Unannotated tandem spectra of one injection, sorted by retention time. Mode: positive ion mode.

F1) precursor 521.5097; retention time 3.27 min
451.4903 100
507.4952 96
442.4812 91
498.5010 90
451.9921 68
499.0013 56
395.4801 37
123.0454 36
481.1278 29
509.4912 26
157.0220 25
507.9927 24
97.0664 24
211.0980 24

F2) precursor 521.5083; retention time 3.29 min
498.4959 100
507.4972 77
451.4875 40
442.4818 32
442.9853 24
171.0332 20
246.0835 20
499.4908 20
321.9331 19
113.0593 19
227.9291 19
253.1045 19
141.0199 18
442.3687 18

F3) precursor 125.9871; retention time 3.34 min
84.9591 100
115.0335 13
111.0436 8
100.0231 8
102.9470 7
102.9688 7
121.0339 7
109.0283 7
85.0225 5
97.9314 4

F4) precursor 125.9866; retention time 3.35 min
84.9599 100
113.0618 5
83.0844 5
97.0280 5
99.9126 5
120.9767 3

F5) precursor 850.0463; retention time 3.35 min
808.0042 100
809.0029 22
675.9882 19
245.9378 15
212.9141 11
227.9231 11
157.0164 8
512.1197 7
178.9646 7
348.9821 7
229.9233 7
233.9809 7
236.9645 6
113.9220 6

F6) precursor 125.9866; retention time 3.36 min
84.9590 100
102.9462 8
84.0437 6
123.0381 6
103.0208 5
99.0458 5
110.9734 4
107.0572 4

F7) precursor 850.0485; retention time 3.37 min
807.9988 100
675.9910 28
850.0435 25
809.0035 22
245.9371 8
359.9726 7
332.9113 7
256.9685 7
628.8159 7
655.9738 7
297.9261 7
471.9684 6
569.1042 6
123.0402 5

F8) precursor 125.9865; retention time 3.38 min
84.9600 100
102.9730 25
103.0143 9
79.0297 8
111.0399 8
107.0272 8
107.0589 7
96.9942 6
118.9664 5
96.0697 4
116.9722 4
117.0116 4
104.0305 3

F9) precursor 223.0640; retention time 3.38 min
149.0240 100
207.0329 50
223.0634 29
191.0016 26
209.0123 19
121.0331 16
176.9893 16
212.0072 16
160.9520 15
114.9484 15
162.9736 14
165.0890 14
185.0640 14
184.9911 13

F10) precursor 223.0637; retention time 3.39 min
207.0312 100
191.0027 99
149.0219 63
209.0098 46
79.0548 35
115.0586 28
192.9978 26
121.0015 24
126.0563 22
149.1358 22
86.0781 21
191.9997 19
133.0168 19
208.9167 18

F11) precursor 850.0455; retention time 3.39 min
807.9956 100
675.9785 19
808.9892 17
850.0459 14
227.9267 9
810.0085 9
563.9573 9
319.9312 9
206.9707 8
184.9551 7
236.9608 7
695.9856 6
207.9207 6
349.0263 6

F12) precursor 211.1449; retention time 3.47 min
211.1461 100
86.0956 14
181.1035 11
187.0838 11
98.0595 10
137.1007 9
201.0425 8
153.0258 8
165.1417 8
175.1036 8
147.0838 8
175.1454 7
95.0850 7
84.9575 6

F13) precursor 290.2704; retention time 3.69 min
290.2719 100
242.2488 23
101.0611 21
192.0303 13
217.1033 13
132.0768 12
123.0773 11
177.1276 11
115.0654 10
85.0859 10
274.9203 10
207.1070 9
219.0330 9
230.1373 9

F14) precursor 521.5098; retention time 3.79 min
498.4933 100
507.4994 80
442.4865 67
386.4779 30
451.4916 24
451.9866 22
433.9476 21
137.0596 20
185.1363 20
229.9194 20
182.1355 18
415.0954 17
306.0543 17
330.9868 17

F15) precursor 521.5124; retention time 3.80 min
498.4890 100
451.4922 54
395.4852 32
139.0038 30
507.4910 26
442.4942 16
331.0216 14
404.4904 13
213.0424 13
442.9958 12
464.0056 12
150.9462 12
435.9951 12
364.8837 11

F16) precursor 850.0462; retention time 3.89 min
808.0052 100
809.0121 40
850.0393 20
227.9280 18
675.9697 16
676.0145 15
139.0068 14
467.7160 12
315.9408 11
357.9445 11
173.9943 10
225.9376 10
304.9482 10
299.9215 9

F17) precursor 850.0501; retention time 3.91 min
807.9984 100
809.0097 42
232.9211 27
245.9346 24
850.0417 21
228.9103 18
675.9784 18
655.9700 16
676.9879 15
582.0554 13
583.9564 13
810.0148 13
324.1542 12
359.9439 12

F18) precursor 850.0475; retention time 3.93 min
808.0038 100
227.9253 18
808.9962 13
655.9769 7
232.9209 6
328.9703 6
675.9780 5
319.9315 5
247.0118 5
228.9071 5
355.1716 5
216.9553 5
212.9179 4
397.2910 4

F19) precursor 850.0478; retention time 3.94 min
808.0000 100
850.0439 13
543.9641 10
809.0020 10
563.9710 10
139.0065 9
227.9244 9
245.9339 9
675.9710 9
151.0080 7
104.9704 7
324.8900 7
203.0677 6
349.2102 6

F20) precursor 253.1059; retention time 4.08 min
123.0426 100
125.1007 64
253.1086 60
95.0820 57
195.1029 41
183.0358 40
205.0990 39
219.1388 37
181.0851 32
121.0615 29
182.0020 29
229.9637 29
86.0975 28
156.9771 28

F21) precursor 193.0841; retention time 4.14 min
135.0455 100
193.0833 52
150.0491 36
161.1043 28
137.0596 25
152.9370 25
159.0056 24
157.0830 23
171.0353 22
131.0206 21
84.9390 21
149.0762 21
124.9927 20
188.9644 20

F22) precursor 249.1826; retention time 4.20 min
249.1857 100
172.0261 8
161.0919 7
140.9820 6
161.9616 6
186.0278 6
186.0873 6
176.9839 6
164.0776 5
167.1038 5
97.9890 5
143.0901 5
226.0098 5
169.0197 5

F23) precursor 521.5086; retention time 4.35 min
498.4904 100
507.9972 34
317.9840 29
519.2424 29
97.0642 28
442.4851 28
507.4970 27
465.2509 22
207.1041 21
452.2388 21
441.2863 20
123.0394 20
237.9939 20
289.1361 20

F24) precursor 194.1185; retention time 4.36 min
194.1199 100
153.0205 12
191.0039 10
132.0515 10
173.1075 9
187.9990 9
164.9857 9
94.0645 8
97.9895 8
137.0555 8
177.0896 8
140.0395 8
177.1625 8
162.0612 7

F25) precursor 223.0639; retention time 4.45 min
207.0326 100
223.0623 81
191.0000 78
209.0144 65
208.0338 40
84.9576 34
210.0087 33
118.9970 30
153.0694 24
115.0052 22
149.1439 22
140.9249 19
143.0199 18
166.9776 18

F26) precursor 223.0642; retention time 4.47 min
207.0345 100
223.0671 77
190.9986 28
209.0139 28
179.1083 25
178.0914 20
132.9966 18
157.0301 17
129.0378 16
199.0703 16
103.9805 16
103.9515 15
138.9751 14
123.0829 14

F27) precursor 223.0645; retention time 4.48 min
207.0322 100
223.0645 55
191.0022 53
208.0345 31
209.0133 29
191.9992 21
147.0474 21
183.1020 20
114.9512 17
83.0852 15
175.0225 15
178.1263 14
141.0745 14
209.9634 14

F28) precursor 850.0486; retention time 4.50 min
808.0059 100
808.9992 14
850.0458 12
228.9105 8
675.9874 8
245.9377 8
248.9204 7
207.9187 7
167.9384 6
543.9670 6
175.9876 5
166.0292 4
123.0788 4
319.9304 4

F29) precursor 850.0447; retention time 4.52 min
807.9960 100
808.9979 12
212.9173 11
675.9846 10
299.9258 9
139.0078 9
245.9333 9
295.0633 6
238.0863 6
809.9935 6
228.9116 5
192.9870 5
414.8139 5
531.2418 5

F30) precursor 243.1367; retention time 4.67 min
243.1349 100
203.0014 16
132.0280 14
215.1156 13
123.0835 12
157.0462 11
169.0846 11
214.1220 11
210.1298 10
197.0128 10
182.0957 10
101.0599 9
142.0569 9
95.0258 9

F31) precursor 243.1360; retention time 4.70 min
243.1354 100
209.1170 16
98.0617 15
151.0762 15
227.0292 13
109.0967 13
101.0590 12
96.0840 12
95.0836 11
155.0151 11
157.0240 11
224.0018 11
201.9194 10
99.0786 10

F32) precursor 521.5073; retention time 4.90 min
498.4898 100
442.4783 45
386.4720 40
451.4897 39
307.1549 33
498.9972 31
446.7864 29
357.4435 29
205.0004 28
139.0065 26
116.9857 26
291.1564 26
190.9060 24
345.1608 23

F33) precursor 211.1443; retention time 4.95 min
211.1465 100
123.0427 12
86.0956 12
185.1205 7
158.0427 7
148.0229 7
152.0797 6
123.1229 6
182.1323 6
145.0337 5
178.1203 5
183.1591 5
170.1144 5
95.0844 5

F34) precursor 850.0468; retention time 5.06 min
808.0028 100
809.0051 21
123.0391 10
247.9373 9
439.2059 9
473.2213 8
850.0561 8
846.5275 8
227.9262 7
379.2178 7
848.0952 7
373.0059 7
227.0751 7
259.9450 7

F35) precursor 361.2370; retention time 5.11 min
361.2325 100
113.0587 12
244.7833 8
79.0120 6
177.0918 6
110.0707 5
230.0525 5
338.9196 5
155.0032 5
264.1687 5
115.0721 5
97.0748 4
296.8721 4
359.2618 4

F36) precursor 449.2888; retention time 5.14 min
449.2872 100
139.0072 22
447.2669 14
209.0935 12
391.1971 10
235.1390 9
128.0651 9
441.9840 9
112.9929 8
206.0796 8
99.9862 8
223.0320 8
101.0616 8
401.1715 7

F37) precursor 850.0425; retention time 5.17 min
808.0022 100
675.9814 26
850.0524 23
248.9218 16
809.0156 15
847.4197 15
181.0858 14
299.2586 13
216.9539 12
240.8151 12
693.9775 11
123.0461 11
808.9540 11
147.0164 10

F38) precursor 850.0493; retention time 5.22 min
808.0030 100
850.0547 24
809.0163 19
228.9086 15
615.3258 10
175.9869 9
810.0076 8
563.9503 7
260.9694 7
471.2224 7
221.9956 7
299.2745 7
451.9566 6
137.0515 6

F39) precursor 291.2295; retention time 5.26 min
291.2298 100
258.0645 7
171.0171 7
172.0361 7
249.0014 6
141.0021 6
127.0407 6
199.0642 6
236.9847 6
139.0019 5
140.0088 5
167.0274 5
185.1338 5
191.1040 5

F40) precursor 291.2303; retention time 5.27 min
291.2278 100
78.0379 20
139.0054 19
179.0707 18
115.0967 17
263.0924 17
239.0348 16
81.0716 15
83.0856 15
193.0788 15
209.1105 14
245.0090 14
267.0902 14
197.0101 13

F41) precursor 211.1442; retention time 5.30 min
86.0978 100
194.0579 46
165.0338 45
123.0816 37
166.1212 36
114.0988 35
139.0071 34
154.0759 33
179.1081 29
111.0834 26
149.9372 26
194.1206 18
169.9609 15

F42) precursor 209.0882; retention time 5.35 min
98.0576 100
125.9914 74
148.9685 71
165.9849 66
166.9457 66
193.1203 65
123.0076 60
122.1014 57
86.0983 56
113.0602 53
139.0717 53
130.9913 50
192.1003 43
147.9639 41

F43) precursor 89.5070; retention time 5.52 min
87.0041 100
79.0190 24
77.9961 22

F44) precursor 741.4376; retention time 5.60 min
741.4379 100
237.1154 16
139.0126 13
315.1436 12
97.0675 10
111.0806 9
669.3433 9
269.1057 9
123.0435 8
428.2370 8
295.2063 7
739.3722 7
380.1391 6
157.0183 6

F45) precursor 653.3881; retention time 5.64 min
653.3889 100
287.1500 5
184.0691 3
255.1154 3
277.1511 3
156.0377 3
419.1971 3
403.1972 3
650.4537 3
222.9751 3
123.0401 3
177.0925 2
194.9878 2
197.0529 2

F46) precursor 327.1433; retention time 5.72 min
327.1445 100
255.1221 79
325.1532 68
152.0606 64
285.2735 59
93.0681 58
188.0400 58
156.1359 56
269.0490 55
250.2543 54
267.0862 51
325.0974 51
119.0364 50
137.0575 49

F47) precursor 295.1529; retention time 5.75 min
295.1531 100
163.0721 26
265.0312 24
186.9848 21
192.9834 21
123.0404 19
252.0936 19
168.9870 19
223.1357 19
281.0568 18
157.0199 18
183.0631 17
195.1320 16
123.0821 16

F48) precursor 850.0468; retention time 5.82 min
808.0003 100
809.0036 24
850.0544 24
675.9759 19
357.1543 15
391.9234 13
312.1627 12
206.0780 11
419.1933 11
419.0858 11
253.1401 10
655.9777 10
211.0609 10
267.9965 10

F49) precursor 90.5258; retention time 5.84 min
87.0039 100
78.0001 64
88.0045 18
79.0001 17
83.0016 9
84.9473 9
81.9377 7
83.9963 7
81.9591 6

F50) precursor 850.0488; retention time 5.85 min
808.0038 100
809.0081 46
299.2631 32
675.9741 22
847.4869 16
655.9763 15
99.0431 13
256.9240 13
543.9611 12
185.9480 12
245.9393 11
371.1504 11
212.9113 10
215.9693 10

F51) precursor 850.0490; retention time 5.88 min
808.0009 100
236.9596 13
228.9118 12
227.9272 10
197.0747 10
675.9699 10
808.9885 10
245.9364 10
299.2595 8
411.9370 7
243.9391 7
469.9756 7
251.0872 6
635.9803 6

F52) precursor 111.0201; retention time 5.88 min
87.0045 100
96.0112 40
78.9997 34
88.0031 30
77.9995 26
97.0098 14
106.0136 12
84.9933 11
97.9526 11
95.0283 11
88.9997 9
83.9964 8
90.9485 7
91.9874 6

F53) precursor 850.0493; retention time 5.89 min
808.0097 100
850.0412 21
246.9176 12
369.0455 12
809.0090 11
248.9150 11
123.0416 10
328.9655 10
139.0035 10
319.9308 10
299.2623 9
300.2662 8
344.9454 8
260.9595 8

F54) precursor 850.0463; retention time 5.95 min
808.0043 100
809.0145 27
299.2566 20
850.0493 18
229.9212 16
123.0403 15
227.9278 14
129.9440 13
180.0499 12
583.9850 12
563.9732 11
393.1931 11
246.9211 11
291.0335 10

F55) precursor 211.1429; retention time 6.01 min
211.1433 100
125.9859 22
137.0558 13
107.0830 10
127.0583 9
98.0600 8
177.1603 8
97.0992 8
114.0937 8
86.0959 8
112.9660 8
192.0751 7
133.0207 7
165.9553 7

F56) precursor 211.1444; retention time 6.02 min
211.1407 100
193.0571 13
168.0794 12
85.0646 12
97.9538 11
132.0830 11
86.0946 11
111.0844 11
178.0761 10
95.0837 9
125.9873 9
171.0323 9
126.0422 8
195.1037 8

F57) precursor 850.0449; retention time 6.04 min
807.9969 100
808.9994 36
245.9365 21
675.9791 17
227.9262 14
847.3900 14
97.0637 13
226.9182 13
187.9473 12
248.9132 12
175.9855 11
299.2593 10
212.9133 10
510.3539 10

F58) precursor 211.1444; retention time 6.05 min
211.1422 100
86.0954 59
98.0611 26
154.0744 23
158.0410 18
81.0687 16
98.9738 16
88.0180 16
169.1125 15
125.9872 14
123.1052 13
147.9439 13
152.1090 13
177.0684 13

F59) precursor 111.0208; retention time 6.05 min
83.9963 100
88.0041 100
96.0099 82
87.0030 81
97.0094 70
89.0011 59
78.0012 53
98.0039 47
105.0167 25
78.9975 18
84.9467 18
99.0128 16
91.9116 16
100.0125 15

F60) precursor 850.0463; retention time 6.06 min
808.0007 100
675.9844 18
226.9115 17
850.0465 17
255.1275 16
541.0596 11
809.0203 11
107.0752 9
451.9590 9
297.9417 9
317.0973 9
137.0571 9
205.1683 8
628.9647 8

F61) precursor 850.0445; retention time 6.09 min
808.0126 100
299.2615 36
809.0074 16
248.9145 15
167.9378 15
675.9910 13
229.9149 12
185.9463 11
850.0463 11
655.9729 10
418.2707 10
563.9655 9
212.9280 9
846.4404 9

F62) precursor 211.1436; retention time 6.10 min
211.1463 100
86.0957 23
137.0965 12
140.9564 12
183.1512 11
200.0865 10
97.0664 10
111.0800 10
144.9838 9
209.1253 8
118.9962 8
193.0740 8
148.1173 8
194.1273 8

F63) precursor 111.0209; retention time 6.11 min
87.0040 100
97.0098 99
88.0045 85
83.9973 49
78.9989 40
100.0132 31
79.0174 28
77.9990 25
98.0015 22
96.0110 17
99.0096 15
106.0148 14
89.0018 13
93.0005 8

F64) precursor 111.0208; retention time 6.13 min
88.0040 100
79.0002 71
87.0038 60
97.0089 43
83.9951 36
98.0045 32
96.0098 23
79.9988 22
99.0163 15
90.0085 12
106.0159 12
77.9970 11
89.0024 11
91.0544 7

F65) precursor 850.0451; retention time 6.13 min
807.9985 100
808.9987 20
139.0037 12
123.0443 11
245.9565 11
181.0852 11
847.4201 11
211.0986 10
99.0429 10
235.0973 9
809.0781 8
195.1002 8
151.0776 7
209.0586 7

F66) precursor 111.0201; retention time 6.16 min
77.9994 100
87.0048 90
97.0101 48
88.0042 40
78.9989 35
84.9954 27
100.0128 22
106.0134 22
83.9942 18
79.9947 17
96.0195 17
98.9992 16
89.0128 15
101.0128 13

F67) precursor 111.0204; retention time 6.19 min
87.0032 100
97.0094 98
78.9997 81
77.9987 67
88.0045 59
79.9976 42
106.0157 32
99.0163 21
83.9986 19
89.0014 17
91.9858 16
100.0119 16
93.0042 16
101.0114 15

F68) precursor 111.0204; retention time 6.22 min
87.0045 100
88.0046 96
97.0094 67
79.0013 39
83.9947 36
100.0110 31
109.0199 21
77.9995 17
79.9984 17
89.0123 15
98.0028 15
99.0145 13
100.9422 11
101.0096 11

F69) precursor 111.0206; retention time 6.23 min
88.0046 100
87.0034 53
97.0104 53
78.9993 49
79.9968 48
96.0077 45
105.9179 25
99.0126 21
84.9967 20
80.0470 18
98.0177 18
93.0025 17
106.0079 17
109.0167 17

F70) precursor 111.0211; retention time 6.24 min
88.0047 100
97.0101 71
87.0031 66
78.9994 41
98.0063 34
77.9989 24
82.9973 17
83.9965 16
93.0008 13
99.0021 13
96.0085 12
106.0137 12
84.9958 9
100.0333 9

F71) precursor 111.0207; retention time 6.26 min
88.0050 100
97.0093 78
87.0045 67
78.9981 57
96.0097 49
77.9986 41
83.9976 33
100.0119 32
109.0190 25
98.0028 23
89.0028 17
92.0067 12
93.9992 12
99.0159 11

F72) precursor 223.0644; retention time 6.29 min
223.0617 100
190.9980 59
207.0339 58
153.9577 37
133.0647 29
80.9508 27
112.9327 27
139.0069 25
209.0092 24
162.0606 23
137.0961 22
189.0208 22
193.0049 21
140.9869 20

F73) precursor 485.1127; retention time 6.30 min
485.1183 100
483.2547 30
181.0840 19
438.2431 17
259.1770 15
251.1290 14
189.9861 14
236.1503 14
239.0928 14
256.0996 13
280.1223 13
407.1272 13
193.1194 12
196.0638 12

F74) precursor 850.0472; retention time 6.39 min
807.9999 100
212.9139 17
808.9951 16
675.9843 13
155.0013 13
227.9230 11
299.2592 11
676.9789 11
847.4589 10
164.9660 10
248.9189 9
311.1489 7
574.7122 7
496.2169 7

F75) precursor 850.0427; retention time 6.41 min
808.0007 100
299.2604 21
167.9384 16
225.9243 11
329.1525 11
299.9254 9
339.9264 9
675.9836 8
308.9659 8
177.0957 7
227.9234 7
248.9133 7
279.1246 7
89.0607 7

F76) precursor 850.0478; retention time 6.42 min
808.0059 100
299.2602 33
809.0037 17
850.0510 15
245.9376 12
197.0794 9
847.4203 8
810.0203 8
195.1016 8
451.9488 8
226.9174 8
93.0586 8
515.2607 7
543.9589 7

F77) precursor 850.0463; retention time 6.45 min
808.0033 100
809.0188 20
299.2581 15
123.0386 12
321.1427 11
137.0587 11
461.2415 11
675.9826 11
247.9338 10
460.9782 8
272.1240 8
212.9177 8
246.9217 8
563.9627 7

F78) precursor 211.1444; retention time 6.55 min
211.1462 100
86.0950 27
145.0653 18
135.1186 17
196.1290 16
192.9942 15
118.9913 15
189.0792 15
194.1224 14
173.1163 14
127.0831 14
175.1157 13
108.0813 13
153.1269 13

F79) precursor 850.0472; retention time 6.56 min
808.0049 100
299.2623 16
123.0406 15
299.9331 15
227.9320 13
850.0552 13
297.1295 12
808.9979 10
345.1517 8
123.0816 8
705.3442 8
209.0752 7
415.1943 7
139.0084 7

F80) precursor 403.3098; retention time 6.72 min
171.1382 100
172.1409 11
123.0401 9
401.1750 8
122.0718 7
133.9802 7
285.1364 7
127.1149 6
337.9632 6
99.1143 6
135.0730 6
79.0520 6
401.2325 6
137.0613 6

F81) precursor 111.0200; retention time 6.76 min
88.0040 100
97.0099 78
78.9990 46
106.0154 28
100.0138 23
89.0039 19
87.0033 16
79.9971 16
84.0000 14
97.9993 8
109.0190 7
96.0096 6
98.9949 5
111.0178 5

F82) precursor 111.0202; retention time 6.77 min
88.0051 100
97.0084 57
98.0066 31
78.9994 27
89.0026 25
106.0149 24
93.0025 18
87.0047 13
79.9978 13
109.0194 10
101.0108 9
77.9973 9
100.0166 8
98.9603 5

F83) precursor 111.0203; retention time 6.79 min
88.0039 100
97.0096 86
78.9992 53
106.0145 38
98.0031 24
100.0153 20
87.0055 18
83.9966 18
89.0010 12
98.9959 9
101.0113 7
107.0119 7
96.0103 5
82.9966 4

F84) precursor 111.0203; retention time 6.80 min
97.0099 100
88.0042 73
78.9995 40
98.0026 21
89.0017 17
87.0046 16
96.0093 15
106.0142 15
83.9957 13
109.0227 12
98.9978 11
100.0120 10
77.9989 10
79.9954 9

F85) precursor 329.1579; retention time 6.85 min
329.1595 100
123.0395 45
137.0582 44
80.0237 28
183.0613 25
126.1352 19
165.0972 17
101.0587 16
109.0650 16
191.0025 16
195.0673 16
110.0225 16
116.9855 15
169.0499 15

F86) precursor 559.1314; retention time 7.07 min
559.1314 100
123.0434 7
225.0423 6
557.2909 5
313.1454 4
557.4182 4
97.0635 4
329.1537 4
163.0777 4
356.0745 4
357.0713 4
167.0581 3
374.1049 3
303.0264 3

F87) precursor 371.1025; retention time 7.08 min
355.0692 100
267.0013 49
285.0210 33
268.9791 22
369.1858 22
357.0602 19
179.0719 14
265.0216 13
255.1153 12
281.0502 11
191.0036 10
91.0563 10
137.0580 10
286.0097 10

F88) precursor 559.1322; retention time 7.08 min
559.1329 100
295.1495 31
121.1002 27
225.0583 23
271.1633 20
356.0714 19
557.3160 18
255.1183 18
333.2088 18
211.0906 17
235.1340 17
329.1609 16
138.0643 15
297.0850 14

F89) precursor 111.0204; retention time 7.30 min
88.0041 100
97.0097 50
78.9991 45
106.0154 26
89.0025 20
100.0143 19
98.0045 17
101.0106 10
98.9988 8
87.0040 6
107.0130 6
83.9960 5
79.9964 4
93.0006 4

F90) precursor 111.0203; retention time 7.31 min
88.0047 100
97.0091 75
78.9990 60
98.0031 33
106.0140 21
89.0024 18
83.9972 15
79.9972 12
109.0195 12
101.0100 8
100.0136 7
91.0081 6
107.0126 4
98.9977 3

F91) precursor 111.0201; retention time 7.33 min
88.0037 100
97.0097 85
78.9988 53
89.0014 47
98.0059 27
109.0179 18
106.0149 17
101.0138 11
93.0016 11
83.9962 10
100.0132 10
79.9949 8
87.0028 7
82.9963 7

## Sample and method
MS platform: maXis
Sample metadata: run type: blank; method: maXis
Data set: UCSF E lenta cultures of 30 isolates
Tags: culture
